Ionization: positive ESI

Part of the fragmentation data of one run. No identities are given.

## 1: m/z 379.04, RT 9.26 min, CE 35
Masse 310.12 Int. 407
Masse 311.10 Int. 1000

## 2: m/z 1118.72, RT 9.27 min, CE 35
Masse 649.32 Int. 1000
Masse 667.18 Int. 293
Masse 895.43 Int. 997
Masse 909.57 Int. 911

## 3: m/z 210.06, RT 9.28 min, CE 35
Masse 174.98 Int. 58
Masse 192.93 Int. 1000

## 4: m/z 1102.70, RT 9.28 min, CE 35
Masse 339.17 Int. 87
Masse 485.23 Int. 210
Masse 486.22 Int. 209
Masse 607.23 Int. 75
Masse 608.30 Int. 92
Masse 647.20 Int. 340
Masse 648.29 Int. 295
Masse 665.26 Int. 1000
Masse 666.32 Int. 976
Masse 892.49 Int. 97
Masse 1043.39 Int. 151
Masse 1044.37 Int. 243
Masse 1083.58 Int. 233
Masse 1084.65 Int. 432

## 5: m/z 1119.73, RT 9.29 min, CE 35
Masse 635.00 Int. 475
Masse 651.27 Int. 1000
Masse 1009.35 Int. 154

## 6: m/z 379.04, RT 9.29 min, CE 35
Masse 310.03 Int. 360
Masse 310.96 Int. 1000

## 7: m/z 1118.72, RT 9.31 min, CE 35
Masse 736.54 Int. 616
Masse 1060.75 Int. 581
Masse 1086.42 Int. 1000
Masse 1091.79 Int. 367

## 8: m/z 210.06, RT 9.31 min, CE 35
Masse 175.05 Int. 54
Masse 192.92 Int. 1000

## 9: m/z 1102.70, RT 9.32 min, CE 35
Masse 485.29 Int. 176
Masse 486.25 Int. 240
Masse 607.30 Int. 79
Masse 608.36 Int. 129
Masse 647.28 Int. 266
Masse 648.35 Int. 369
Masse 665.22 Int. 942
Masse 666.27 Int. 1000
Masse 892.40 Int. 166
Masse 893.41 Int. 74
Masse 971.56 Int. 84
Masse 1044.48 Int. 226
Masse 1083.67 Int. 124
Masse 1084.69 Int. 510

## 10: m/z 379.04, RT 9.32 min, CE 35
Masse 309.96 Int. 316
Masse 310.96 Int. 1000

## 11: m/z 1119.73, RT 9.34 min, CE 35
Masse 587.27 Int. 509
Masse 836.66 Int. 230
Masse 914.59 Int. 389
Masse 963.47 Int. 160
Masse 1009.62 Int. 1000

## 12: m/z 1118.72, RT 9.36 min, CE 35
Masse 1008.36 Int. 1000

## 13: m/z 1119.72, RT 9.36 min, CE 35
Masse 883.16 Int. 68
Masse 948.60 Int. 1000

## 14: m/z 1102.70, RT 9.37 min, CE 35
Masse 485.27 Int. 203
Masse 486.23 Int. 151
Masse 607.27 Int. 123
Masse 608.40 Int. 75
Masse 647.27 Int. 294
Masse 648.26 Int. 146
Masse 665.27 Int. 1000
Masse 666.32 Int. 750
Masse 892.43 Int. 114
Masse 971.44 Int. 99
Masse 1043.35 Int. 109
Masse 1044.31 Int. 172
Masse 1083.55 Int. 147
Masse 1084.56 Int. 333

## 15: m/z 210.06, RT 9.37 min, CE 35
Masse 175.06 Int. 61
Masse 192.93 Int. 1000

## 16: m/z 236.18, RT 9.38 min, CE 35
Masse 86.15 Int. 1000
Masse 87.23 Int. 571

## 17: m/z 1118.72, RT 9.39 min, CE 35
Masse 485.41 Int. 1000
Masse 956.30 Int. 140
Masse 1049.55 Int. 273

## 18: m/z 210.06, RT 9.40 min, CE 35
Masse 175.07 Int. 52
Masse 192.92 Int. 1000

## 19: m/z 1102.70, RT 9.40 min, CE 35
Masse 485.25 Int. 140
Masse 486.34 Int. 187
Masse 487.39 Int. 70
Masse 608.39 Int. 62
Masse 647.34 Int. 236
Masse 648.38 Int. 185
Masse 665.24 Int. 815
Masse 666.24 Int. 1000
Masse 892.40 Int. 91
Masse 971.35 Int. 82
Masse 1043.53 Int. 83
Masse 1044.42 Int. 237
Masse 1083.89 Int. 134
Masse 1084.67 Int. 420

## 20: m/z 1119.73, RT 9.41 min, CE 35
Masse 621.36 Int. 1000

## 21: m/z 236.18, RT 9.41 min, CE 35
Masse 86.12 Int. 1000
Masse 87.21 Int. 547

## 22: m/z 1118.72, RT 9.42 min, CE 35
Masse 666.04 Int. 1000
Masse 667.33 Int. 965

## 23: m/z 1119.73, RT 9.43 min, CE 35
Masse 1023.41 Int. 583
Masse 1087.01 Int. 1000

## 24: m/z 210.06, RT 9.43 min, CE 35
Masse 175.01 Int. 61
Masse 192.90 Int. 1000

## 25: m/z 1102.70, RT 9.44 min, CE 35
Masse 485.22 Int. 208
Masse 486.28 Int. 322
Masse 599.40 Int. 88
Masse 608.35 Int. 100
Masse 647.25 Int. 308
Masse 648.33 Int. 272
Masse 665.31 Int. 1000
Masse 666.37 Int. 896
Masse 892.41 Int. 101
Masse 971.35 Int. 110
Masse 1043.68 Int. 113
Masse 1044.51 Int. 265
Masse 1083.79 Int. 176
Masse 1084.69 Int. 409

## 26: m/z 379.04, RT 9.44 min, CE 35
Masse 310.01 Int. 310
Masse 311.00 Int. 1000

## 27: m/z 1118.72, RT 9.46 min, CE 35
Masse 499.29 Int. 1000

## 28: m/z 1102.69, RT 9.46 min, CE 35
Masse 339.13 Int. 85
Masse 485.26 Int. 196
Masse 486.21 Int. 191
Masse 607.31 Int. 95
Masse 647.23 Int. 267
Masse 648.34 Int. 187
Masse 665.25 Int. 1000
Masse 666.24 Int. 488
Masse 891.34 Int. 65
Masse 892.35 Int. 116
Masse 1043.37 Int. 113
Masse 1044.45 Int. 138
Masse 1083.59 Int. 196
Masse 1084.70 Int. 273

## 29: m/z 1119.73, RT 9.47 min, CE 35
Masse 767.75 Int. 423
Masse 867.71 Int. 106
Masse 961.57 Int. 333
Masse 1069.41 Int. 853
Masse 1076.08 Int. 750
Masse 1087.17 Int. 1000

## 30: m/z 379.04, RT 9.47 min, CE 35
Masse 309.99 Int. 311
Masse 310.98 Int. 1000

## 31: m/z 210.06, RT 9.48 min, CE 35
Masse 175.09 Int. 56
Masse 192.93 Int. 1000

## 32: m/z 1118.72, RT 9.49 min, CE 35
Masse 516.21 Int. 1000
Masse 1092.14 Int. 215

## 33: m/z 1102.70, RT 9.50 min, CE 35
Masse 339.19 Int. 92
Masse 485.22 Int. 213
Masse 486.34 Int. 222
Masse 607.31 Int. 116
Masse 647.25 Int. 347
Masse 648.35 Int. 301
Masse 665.25 Int. 1000
Masse 666.26 Int. 848
Masse 891.57 Int. 79
Masse 892.47 Int. 142
Masse 893.37 Int. 70
Masse 1044.59 Int. 196
Masse 1083.62 Int. 156
Masse 1084.65 Int. 402

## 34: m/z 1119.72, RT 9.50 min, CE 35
Masse 342.35 Int. 694
Masse 666.56 Int. 168
Masse 876.47 Int. 1000
Masse 1091.82 Int. 303

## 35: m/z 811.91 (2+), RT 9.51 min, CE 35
Masse 666.58 Int. 281
Masse 680.15 Int. 366
Masse 680.98 Int. 537
Masse 723.34 Int. 149
Masse 736.81 Int. 976
Masse 737.70 Int. 1000
Masse 789.04 Int. 285
Masse 793.83 Int. 113
Masse 1066.48 Int. 102
Masse 1164.60 Int. 94
Masse 1165.58 Int. 168
Masse 1166.59 Int. 185
Masse 1222.54 Int. 92
Masse 1223.49 Int. 113

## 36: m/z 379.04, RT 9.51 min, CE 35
Masse 309.99 Int. 304
Masse 311.07 Int. 1000

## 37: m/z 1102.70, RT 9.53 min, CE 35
Masse 339.23 Int. 87
Masse 485.19 Int. 230
Masse 486.27 Int. 203
Masse 607.27 Int. 112
Masse 647.29 Int. 367
Masse 648.31 Int. 210
Masse 665.25 Int. 1000
Masse 666.26 Int. 660
Masse 891.30 Int. 87
Masse 892.40 Int. 110
Masse 1043.42 Int. 163
Masse 1044.56 Int. 140
Masse 1083.65 Int. 186
Masse 1084.58 Int. 289

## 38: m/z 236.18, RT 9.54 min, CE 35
Masse 86.12 Int. 1000
Masse 87.12 Int. 576

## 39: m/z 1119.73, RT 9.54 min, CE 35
Masse 1075.82 Int. 1000

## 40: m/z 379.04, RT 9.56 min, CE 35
Masse 309.99 Int. 327
Masse 310.95 Int. 1000

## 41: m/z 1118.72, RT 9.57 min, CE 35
Masse 736.13 Int. 204
Masse 766.01 Int. 256
Masse 1067.76 Int. 1000
Masse 1102.92 Int. 662

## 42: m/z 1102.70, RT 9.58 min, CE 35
Masse 339.25 Int. 70
Masse 485.29 Int. 242
Masse 486.17 Int. 110
Masse 607.30 Int. 83
Masse 647.17 Int. 227
Masse 648.27 Int. 163
Masse 665.25 Int. 1000
Masse 666.29 Int. 587
Masse 892.43 Int. 77
Masse 971.47 Int. 68
Masse 1043.56 Int. 113
Masse 1044.44 Int. 119
Masse 1083.57 Int. 142
Masse 1084.61 Int. 269

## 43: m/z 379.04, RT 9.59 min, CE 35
Masse 310.01 Int. 310
Masse 311.01 Int. 1000

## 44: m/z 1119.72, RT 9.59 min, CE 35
Masse 325.45 Int. 505
Masse 1088.03 Int. 1000
Masse 1101.79 Int. 546

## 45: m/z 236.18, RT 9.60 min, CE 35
Masse 86.12 Int. 1000
Masse 87.12 Int. 588

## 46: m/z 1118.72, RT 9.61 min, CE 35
Masse 667.13 Int. 371
Masse 690.32 Int. 126
Masse 1054.57 Int. 149
Masse 1097.14 Int. 1000
Masse 1100.80 Int. 171

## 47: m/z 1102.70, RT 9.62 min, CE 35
Masse 485.22 Int. 230
Masse 486.30 Int. 272
Masse 487.28 Int. 69
Masse 607.33 Int. 150
Masse 608.33 Int. 70
Masse 647.24 Int. 346
Masse 648.32 Int. 217
Masse 665.23 Int. 1000
Masse 666.23 Int. 915
Masse 892.44 Int. 185
Masse 1043.42 Int. 128
Masse 1044.40 Int. 300
Masse 1083.71 Int. 121
Masse 1084.58 Int. 334

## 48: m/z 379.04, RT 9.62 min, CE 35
Masse 309.99 Int. 319
Masse 310.97 Int. 1000

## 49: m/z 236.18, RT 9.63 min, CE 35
Masse 86.09 Int. 1000
Masse 87.18 Int. 580

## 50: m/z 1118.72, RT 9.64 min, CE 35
Masse 462.12 Int. 452
Masse 667.29 Int. 1000
Masse 1091.54 Int. 629

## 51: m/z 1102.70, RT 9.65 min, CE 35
Masse 339.19 Int. 80
Masse 485.28 Int. 234
Masse 486.26 Int. 249
Masse 607.24 Int. 99
Masse 647.36 Int. 292
Masse 648.30 Int. 233
Masse 665.30 Int. 1000
Masse 666.38 Int. 815
Masse 892.44 Int. 178
Masse 893.44 Int. 76
Masse 1043.29 Int. 73
Masse 1044.58 Int. 200
Masse 1083.49 Int. 140
Masse 1084.57 Int. 349

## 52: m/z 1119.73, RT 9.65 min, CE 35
Masse 709.42 Int. 1000

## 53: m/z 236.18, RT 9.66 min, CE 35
Masse 86.13 Int. 1000
Masse 87.15 Int. 520

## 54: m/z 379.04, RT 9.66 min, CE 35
Masse 309.98 Int. 312
Masse 310.96 Int. 1000

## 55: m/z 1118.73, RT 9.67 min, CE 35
Masse 668.29 Int. 892
Masse 760.23 Int. 918
Masse 1059.97 Int. 521
Masse 1086.43 Int. 1000

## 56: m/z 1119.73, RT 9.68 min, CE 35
Masse 1087.08 Int. 1000
Masse 1087.83 Int. 883

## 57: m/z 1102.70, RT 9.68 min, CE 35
Masse 485.33 Int. 178
Masse 486.23 Int. 155
Masse 607.27 Int. 79
Masse 608.25 Int. 89
Masse 647.28 Int. 243
Masse 648.33 Int. 290
Masse 665.27 Int. 951
Masse 666.26 Int. 1000
Masse 891.93 Int. 102
Masse 892.54 Int. 118
Masse 893.28 Int. 81
Masse 1044.31 Int. 248
Masse 1083.73 Int. 99
Masse 1084.64 Int. 490

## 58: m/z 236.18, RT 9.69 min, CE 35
Masse 86.12 Int. 1000
Masse 87.12 Int. 625

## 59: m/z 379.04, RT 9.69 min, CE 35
Masse 310.04 Int. 391
Masse 310.96 Int. 1000

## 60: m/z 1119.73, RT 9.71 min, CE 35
Masse 957.11 Int. 499
Masse 963.65 Int. 1000

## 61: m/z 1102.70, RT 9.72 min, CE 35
Masse 339.23 Int. 88
Masse 485.25 Int. 191
Masse 486.24 Int. 154
Masse 607.25 Int. 78
Masse 608.41 Int. 81
Masse 647.32 Int. 279
Masse 648.39 Int. 280
Masse 665.26 Int. 950
Masse 666.37 Int. 1000
Masse 892.42 Int. 92
Masse 1043.62 Int. 131
Masse 1044.54 Int. 292
Masse 1083.63 Int. 86
Masse 1084.60 Int. 381

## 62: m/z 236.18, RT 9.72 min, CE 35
Masse 86.16 Int. 1000
Masse 87.14 Int. 575

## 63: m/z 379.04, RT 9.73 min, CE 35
Masse 309.99 Int. 323
Masse 310.98 Int. 1000

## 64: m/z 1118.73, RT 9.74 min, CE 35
Masse 1119.05 Int. 1000

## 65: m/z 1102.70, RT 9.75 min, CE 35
Masse 339.18 Int. 104
Masse 485.26 Int. 166
Masse 486.30 Int. 209
Masse 607.33 Int. 102
Masse 608.39 Int. 83
Masse 647.29 Int. 263
Masse 648.31 Int. 238
Masse 665.27 Int. 1000
Masse 666.29 Int. 728
Masse 892.43 Int. 82
Masse 1043.57 Int. 150
Masse 1044.50 Int. 213
Masse 1083.63 Int. 162
Masse 1084.66 Int. 404

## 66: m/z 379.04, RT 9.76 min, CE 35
Masse 309.96 Int. 294
Masse 310.95 Int. 1000

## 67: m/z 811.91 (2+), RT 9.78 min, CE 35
Masse 666.27 Int. 136
Masse 680.20 Int. 429
Masse 680.97 Int. 239
Masse 723.00 Int. 158
Masse 736.81 Int. 1000
Masse 737.50 Int. 490
Masse 788.60 Int. 244
Masse 793.67 Int. 101
Masse 802.17 Int. 108
Masse 1066.54 Int. 76
Masse 1164.52 Int. 86
Masse 1165.55 Int. 191
Masse 1166.57 Int. 99
Masse 1222.59 Int. 82

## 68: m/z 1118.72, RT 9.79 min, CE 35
Masse 666.29 Int. 515
Masse 680.38 Int. 1000
Masse 759.95 Int. 405
Masse 1100.75 Int. 377

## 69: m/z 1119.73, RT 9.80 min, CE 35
Masse 459.45 Int. 167
Masse 1033.69 Int. 769
Masse 1087.10 Int. 1000

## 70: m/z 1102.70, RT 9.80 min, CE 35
Masse 485.32 Int. 220
Masse 486.23 Int. 151
Masse 607.26 Int. 72
Masse 608.20 Int. 72
Masse 647.26 Int. 207
Masse 648.34 Int. 223
Masse 665.28 Int. 1000
Masse 666.29 Int. 675
Masse 892.51 Int. 81
Masse 971.42 Int. 101
Masse 1043.55 Int. 113
Masse 1044.49 Int. 161
Masse 1083.57 Int. 151
Masse 1084.60 Int. 402

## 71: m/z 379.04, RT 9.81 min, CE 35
Masse 309.96 Int. 296
Masse 310.95 Int. 1000

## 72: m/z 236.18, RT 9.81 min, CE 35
Masse 86.11 Int. 1000
Masse 87.16 Int. 546

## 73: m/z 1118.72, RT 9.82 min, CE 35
Masse 762.05 Int. 1000

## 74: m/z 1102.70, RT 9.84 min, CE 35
Masse 339.26 Int. 60
Masse 485.35 Int. 198
Masse 486.32 Int. 209
Masse 607.29 Int. 50
Masse 647.27 Int. 256
Masse 648.25 Int. 343
Masse 665.29 Int. 778
Masse 666.28 Int. 1000
Masse 892.34 Int. 67
Masse 893.21 Int. 53
Masse 971.62 Int. 49
Masse 1044.51 Int. 290
Masse 1083.77 Int. 141
Masse 1084.69 Int. 393

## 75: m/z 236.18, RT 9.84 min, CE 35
Masse 86.09 Int. 1000
Masse 87.11 Int. 625

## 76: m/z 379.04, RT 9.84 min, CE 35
Masse 310.01 Int. 323
Masse 310.96 Int. 1000

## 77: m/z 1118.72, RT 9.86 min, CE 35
Masse 608.30 Int. 1000
Masse 1016.19 Int. 325
Masse 1060.06 Int. 932
Masse 1091.90 Int. 235

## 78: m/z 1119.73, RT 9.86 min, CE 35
Masse 1034.20 Int. 983
Masse 1061.55 Int. 1000

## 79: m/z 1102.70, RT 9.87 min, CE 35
Masse 339.29 Int. 71
Masse 485.27 Int. 162
Masse 486.29 Int. 175
Masse 607.16 Int. 78
Masse 647.27 Int. 314
Masse 648.37 Int. 203
Masse 665.21 Int. 1000
Masse 666.26 Int. 611
Masse 892.27 Int. 68
Masse 971.37 Int. 64
Masse 1043.39 Int. 98
Masse 1044.43 Int. 211
Masse 1083.66 Int. 170
Masse 1084.56 Int. 295

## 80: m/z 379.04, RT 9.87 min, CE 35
Masse 309.98 Int. 348
Masse 310.96 Int. 1000

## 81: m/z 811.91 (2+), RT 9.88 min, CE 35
Masse 666.26 Int. 112
Masse 680.27 Int. 500
Masse 681.04 Int. 222
Masse 722.86 Int. 113
Masse 736.78 Int. 1000
Masse 737.52 Int. 478
Masse 788.62 Int. 288
Masse 793.68 Int. 110
Masse 802.24 Int. 75
Masse 1066.53 Int. 83
Masse 1164.49 Int. 94
Masse 1165.54 Int. 201
Masse 1166.60 Int. 83
Masse 1222.61 Int. 89

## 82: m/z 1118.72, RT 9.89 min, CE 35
Masse 1049.96 Int. 485
Masse 1060.32 Int. 1000
Masse 1100.47 Int. 723

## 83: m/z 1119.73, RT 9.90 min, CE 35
Masse 746.37 Int. 1000
Masse 875.70 Int. 249

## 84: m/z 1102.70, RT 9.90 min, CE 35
Masse 485.31 Int. 242
Masse 486.26 Int. 203
Masse 607.29 Int. 112
Masse 608.40 Int. 95
Masse 647.23 Int. 270
Masse 648.34 Int. 241
Masse 665.30 Int. 891
Masse 666.30 Int. 1000
Masse 892.42 Int. 128
Masse 971.27 Int. 80
Masse 989.49 Int. 119
Masse 1044.43 Int. 245
Masse 1083.83 Int. 155
Masse 1084.66 Int. 387

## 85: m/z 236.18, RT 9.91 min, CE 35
Masse 86.13 Int. 1000
Masse 87.15 Int. 519

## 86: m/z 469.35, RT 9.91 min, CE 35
Masse 210.11 Int. 100
Masse 211.17 Int. 86
Masse 263.24 Int. 162
Masse 309.85 Int. 149
Masse 321.97 Int. 81
Masse 340.11 Int. 196
Masse 357.32 Int. 85
Masse 391.19 Int. 81
Masse 414.10 Int. 110
Masse 421.94 Int. 276
Masse 424.87 Int. 151
Masse 433.13 Int. 168
Masse 451.02 Int. 1000
Masse 460.83 Int. 86

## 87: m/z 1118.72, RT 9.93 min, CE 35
Masse 485.48 Int. 1000

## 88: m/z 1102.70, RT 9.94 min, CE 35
Masse 339.17 Int. 82
Masse 485.28 Int. 158
Masse 486.27 Int. 258
Masse 607.24 Int. 95
Masse 608.26 Int. 85
Masse 647.24 Int. 255
Masse 648.35 Int. 349
Masse 665.25 Int. 922
Masse 666.23 Int. 1000
Masse 892.41 Int. 115
Masse 971.35 Int. 78
Masse 1044.49 Int. 335
Masse 1083.71 Int. 95
Masse 1084.57 Int. 545

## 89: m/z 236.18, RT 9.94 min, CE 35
Masse 86.11 Int. 1000
Masse 87.14 Int. 602

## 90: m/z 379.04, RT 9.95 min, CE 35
Masse 310.00 Int. 303
Masse 310.99 Int. 1000

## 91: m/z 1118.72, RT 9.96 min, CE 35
Masse 668.20 Int. 274
Masse 1100.59 Int. 1000
